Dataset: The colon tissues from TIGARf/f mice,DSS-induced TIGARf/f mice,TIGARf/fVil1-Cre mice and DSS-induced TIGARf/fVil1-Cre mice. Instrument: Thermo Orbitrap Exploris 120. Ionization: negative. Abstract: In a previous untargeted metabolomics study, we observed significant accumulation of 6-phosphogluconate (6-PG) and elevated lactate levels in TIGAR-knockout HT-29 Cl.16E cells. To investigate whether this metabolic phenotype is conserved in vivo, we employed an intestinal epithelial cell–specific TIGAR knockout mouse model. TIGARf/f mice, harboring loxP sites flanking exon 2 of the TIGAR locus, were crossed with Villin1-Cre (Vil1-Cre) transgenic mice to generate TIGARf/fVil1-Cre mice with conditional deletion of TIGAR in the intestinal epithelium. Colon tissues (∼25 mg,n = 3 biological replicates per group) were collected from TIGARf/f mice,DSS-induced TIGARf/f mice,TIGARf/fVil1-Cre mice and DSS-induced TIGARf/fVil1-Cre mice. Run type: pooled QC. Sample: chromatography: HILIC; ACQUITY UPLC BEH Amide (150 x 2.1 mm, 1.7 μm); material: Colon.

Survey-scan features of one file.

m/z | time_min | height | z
109.0156 | 0.65 | 9.2e4 | -
98.9491 | 0.65 | 5.1e4 | -
106.0285 | 0.65 | 3.6e4 | -
132.8679 | 0.66 | 1.2e5 | -
150.0021 | 0.66 | 1.0e5 | 2
94.9807 | 0.67 | 2.0e5 | -
72.9931 | 0.67 | 6.8e4 | -
115.0401 | 0.67 | 4.1e4 | -
118.9269 | 0.67 | 1.5e5 | -
116.9234 | 0.68 | 4.3e4 | -
73.0295 | 0.68 | 2.9e5 | -
132.8679 | 0.68 | 1.1e5 | -
134.8947 | 0.69 | 1.6e5 | -
104.0129 | 0.69 | 4.6e4 | -
76.9700 | 0.69 | 4.2e4 | -
78.9189 | 0.71 | 2.0e5 | -
75.0088 | 0.71 | 1.3e5 | -
102.0098 | 0.71 | 1.2e5 | -
118.0047 | 0.72 | 2.1e5 | -
157.9996 | 0.72 | 1.2e5 | -
132.8679 | 0.72 | 1.1e5 | -
109.9996 | 0.72 | 6.5e4 | -
90.0098 | 0.73 | 2.1e5 | 1
115.0402 | 0.73 | 4.2e4 | -
80.0016 | 0.74 | 1.3e5 | -
121.0044 | 0.74 | 1.1e5 | -
117.0207 | 0.74 | 1.0e5 | -
89.0244 | 0.74 | 9.9e4 | -
72.9931 | 0.74 | 6.7e4 | -
108.0316 | 0.74 | 5.4e4 | -
73.0295 | 0.75 | 3.0e5 | -
105.9895 | 0.75 | 3.0e5 | -
79.9574 | 0.75 | 2.6e5 | -
126.9705 | 0.75 | 7.6e4 | -
112.9993 | 0.76 | 1.9e5 | 1
135.0424 | 0.76 | 1.7e5 | -
118.9269 | 0.76 | 1.5e5 | -
132.0204 | 0.76 | 1.2e5 | 1
118.0159 | 0.76 | 7.8e4 | -
95.9523 | 0.76 | 4.5e4 | -
77.0145 | 0.76 | 4.4e4 | -
123.0185 | 0.76 | 3.3e4 | -
94.0047 | 0.77 | 2.2e5 | -
143.9914 | 0.77 | 1.3e5 | -
133.0044 | 0.77 | 9.2e4 | -
98.0248 | 0.77 | 6.7e4 | -
102.9860 | 0.77 | 4.5e4 | -
114.9341 | 0.77 | 2.7e5 | -
133.9996 | 0.77 | 4.7e4 | -
76.9700 | 0.77 | 4.4e4 | -
123.0088 | 0.78 | 2.0e5 | 1
119.9470 | 0.78 | 1.3e5 | -
98.9558 | 0.78 | 6.5e4 | -
94.9807 | 0.80 | 1.9e5 | -
118.9269 | 0.80 | 1.5e5 | -
123.9021 | 0.80 | 4.8e4 | -
90.9661 | 0.80 | 4.3e4 | -
73.0295 | 0.81 | 3.0e5 | -
101.0608 | 0.81 | 1.5e5 | -
112.0153 | 0.81 | 1.3e5 | -
132.8679 | 0.81 | 1.1e5 | -
152.9764 | 0.81 | 9.8e4 | -
118.0159 | 0.81 | 7.9e4 | -
83.0251 | 0.81 | 7.2e4 | -
104.0129 | 0.81 | 5.3e4 | -
87.0087 | 0.81 | 4.1e4 | -
92.0129 | 0.81 | 3.7e4 | -
78.9189 | 0.83 | 1.9e5 | -
109.0044 | 0.83 | 4.1e4 | -
103.9210 | 0.83 | 3.6e4 | -
75.0088 | 0.84 | 1.2e5 | -
136.0153 | 0.84 | 5.1e4 | -
101.9833 | 0.84 | 5.0e4 | -
143.9914 | 0.84 | 1.2e5 | -
90.0098 | 0.84 | 5.3e4 | -
122.9758 | 0.84 | 4.6e4 | -
116.9340 | 0.84 | 4.5e4 | -
107.0253 | 0.84 | 3.3e4 | -
118.9809 | 0.85 | 1.3e5 | -
145.9918 | 0.85 | 6.7e4 | -
135.0424 | 0.87 | 1.7e5 | -
132.8679 | 0.87 | 1.1e5 | -
76.9701 | 0.87 | 4.5e4 | -
96.0203 | 0.88 | 2.3e5 | -
121.0157 | 0.88 | 9.7e4 | -
102.0098 | 0.88 | 8.8e4 | -
79.0176 | 0.88 | 5.2e4 | -
98.9491 | 0.88 | 5.0e4 | -
82.0285 | 0.88 | 3.8e4 | -
106.0285 | 0.88 | 3.8e4 | 1
119.0366 | 0.88 | 3.3e4 | -
94.9807 | 0.89 | 1.7e5 | -
89.0244 | 0.89 | 9.1e4 | -
98.0248 | 0.89 | 5.8e4 | -
158.9251 | 0.89 | 3.5e4 | -
146.9084 | 0.90 | 4.9e4 | -
157.9009 | 0.90 | 4.6e4 | -
155.8742 | 0.91 | 7.3e4 | -
157.8720 | 0.91 | 3.7e4 | -
116.9725 | 0.92 | 4.9e4 | -
159.0846 | 0.92 | 4.1e4 | -
144.0203 | 0.93 | 3.3e4 | -
134.8947 | 0.94 | 2.1e5 | -
140.0354 | 0.94 | 7.7e4 | -
91.0220 | 0.95 | 2.8e5 | -
124.9991 | 0.95 | 8.5e4 | -
73.0295 | 0.95 | 2.9e5 | -
93.0014 | 0.95 | 1.1e5 | -
74.9908 | 0.95 | 1.1e5 | -
114.9341 | 0.95 | 2.7e5 | -
94.9807 | 0.95 | 1.8e5 | -
83.0251 | 0.95 | 8.5e4 | -
98.0248 | 0.95 | 6.6e4 | -
116.9232 | 0.95 | 3.8e4 | -
78.9189 | 0.96 | 1.9e5 | -
118.9270 | 0.96 | 1.5e5 | -
119.9470 | 0.96 | 1.1e5 | -
89.0244 | 0.96 | 1.1e5 | -
102.0098 | 0.96 | 1.0e5 | -
87.0087 | 0.96 | 4.1e4 | -
91.0302 | 0.98 | 3.1e5 | 1
75.0088 | 0.98 | 1.2e5 | -
72.9931 | 0.98 | 6.7e4 | -
73.0295 | 0.99 | 2.7e5 | -
112.0153 | 0.99 | 1.3e5 | -
135.8948 | 0.99 | 4.8e4 | 1
147.9685 | 0.99 | 3.6e4 | -
109.0156 | 1.00 | 1.0e5 | -
118.0159 | 1.00 | 8.8e4 | -
112.9993 | 1.00 | 7.2e4 | -
98.0248 | 1.00 | 6.3e4 | -
128.9927 | 1.01 | 4.6e4 | -
108.0203 | 1.01 | 4.5e4 | -
125.0358 | 1.01 | 4.1e4 | -
141.0108 | 1.01 | 3.6e4 | -
102.9857 | 1.01 | 3.3e4 | -
73.0295 | 1.03 | 2.7e5 | -
155.0714 | 1.03 | 1.7e5 | -
149.0609 | 1.03 | 8.2e4 | 1
129.0921 | 1.03 | 4.5e4 | -
123.0565 | 1.03 | 3.3e4 | -
135.9533 | 1.04 | 1.7e5 | -
94.9807 | 1.04 | 1.6e5 | -
119.9470 | 1.04 | 1.3e5 | -
89.0244 | 1.04 | 1.0e5 | -
111.0313 | 1.04 | 5.6e4 | -
122.9758 | 1.04 | 4.7e4 | -
111.0816 | 1.04 | 4.1e4 | -
149.0095 | 1.04 | 3.2e4 | -
97.0659 | 1.05 | 7.4e4 | -
98.0248 | 1.05 | 6.9e4 | -
118.0300 | 1.05 | 6.7e4 | -
96.0091 | 1.05 | 6.4e4 | -
141.0556 | 1.05 | 5.8e4 | -
144.9918 | 1.05 | 4.1e4 | -
87.0087 | 1.05 | 4.1e4 | -
118.0159 | 1.06 | 8.3e4 | -
123.9021 | 1.06 | 5.7e4 | -
136.0165 | 1.06 | 3.9e4 | -
128.9970 | 1.07 | 3.9e4 | -
135.9710 | 1.09 | 1.9e5 | -
84.9907 | 1.09 | 1.8e5 | -
154.0635 | 1.09 | 6.3e4 | -
94.0299 | 1.09 | 5.0e4 | -
69.9991 | 1.09 | 5.0e4 | -
96.0203 | 1.10 | 2.8e5 | -
73.0295 | 1.10 | 2.8e5 | -
150.0019 | 1.10 | 2.1e5 | 1
112.0153 | 1.10 | 1.4e5 | -
148.0404 | 1.10 | 1.3e5 | 1
108.0316 | 1.10 | 6.1e4 | -
83.0502 | 1.10 | 5.7e4 | -
104.0129 | 1.10 | 5.4e4 | 1
75.0088 | 1.11 | 1.2e5 | -
98.9491 | 1.12 | 5.1e4 | -
114.9493 | 1.12 | 3.8e4 | -
114.9341 | 1.13 | 2.8e5 | -
132.0568 | 1.13 | 4.5e4 | -
78.9189 | 1.14 | 2.0e5 | -
118.9269 | 1.14 | 1.5e5 | -
109.0297 | 1.14 | 5.4e4 | -
152.9864 | 1.14 | 4.6e4 | -
118.9328 | 1.14 | 4.6e4 | -
119.9760 | 1.14 | 4.6e4 | -
123.0452 | 1.14 | 3.2e4 | -
126.9529 | 1.14 | 1.2e5 | -
138.9707 | 1.14 | 1.0e5 | -
96.9601 | 1.14 | 6.6e4 | -
102.0098 | 1.15 | 9.3e4 | -
122.0357 | 1.15 | 4.5e4 | -
102.9860 | 1.15 | 3.3e4 | -
122.9758 | 1.16 | 4.9e4 | -
115.0037 | 1.16 | 3.3e4 | -
118.0411 | 1.16 | 3.2e4 | -
98.0248 | 1.18 | 8.0e4 | -
101.0244 | 1.18 | 3.3e4 | -
155.0099 | 1.19 | 2.5e5 | 1
127.9990 | 1.19 | 1.0e5 | -
124.9993 | 1.19 | 9.1e4 | -
102.0098 | 1.19 | 8.2e4 | -
